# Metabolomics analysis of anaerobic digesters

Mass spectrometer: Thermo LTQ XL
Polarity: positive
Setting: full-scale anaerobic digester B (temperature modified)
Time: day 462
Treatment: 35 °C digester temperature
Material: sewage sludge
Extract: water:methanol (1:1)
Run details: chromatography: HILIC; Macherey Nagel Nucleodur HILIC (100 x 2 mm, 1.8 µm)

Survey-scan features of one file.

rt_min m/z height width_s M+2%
10.37 212.087 3.3e4 17 -
10.37 164.116 2.4e4 8 -
10.37 286.129 1.9e4 4 -
10.37 158.012 1.6e4 7 -
10.37 59.061 1.4e4 4 -
10.37 479.277 1.1e4 15 -
10.39 104.992 3.7e5 4 -
10.39 363.005 3.1e4 12 -
10.39 266.157 1.1e4 20 -
10.40 297.159 5.5e4 4 -
10.40 450.649 3.5e4 6 -
10.40 222.152 1.3e4 6 -
10.40 507.328 9.1e3 4 -
10.42 325.050 2.7e5 10 7
10.42 546.194 7.1e4 4 -
10.42 180.978 6.4e4 13 -
10.42 419.277 3.1e4 4 -
10.42 222.005 2.7e4 10 -
10.42 240.999 2.3e4 13 -
10.42 463.302 1.9e4 5 -
10.42 366.054 1.9e4 6 -
10.42 524.211 1.4e4 5 -
10.42 207.159 7.5e3 6 -
10.43 125.070 1.3e4 18 -
10.45 140.068 1.5e5 7 -
10.45 593.201 1.4e5 5 -
10.45 299.044 9.7e4 7 -
10.45 568.176 8.9e4 4 -
10.45 477.204 4.9e4 8 -
10.45 261.080 4.2e4 5 -
10.45 240.103 3.0e4 9 -
10.45 375.250 2.0e4 9 -
10.46 347.031 9.7e4 10 -
10.46 543.150 4.8e4 9 -
10.46 122.964 2.3e4 18 -
10.46 386.073 1.1e4 8 -
10.48 80.948 8.0e4 4 -
10.48 239.097 2.8e4 11 -
10.48 239.115 2.7e4 11 -
10.48 463.050 1.8e4 8 -
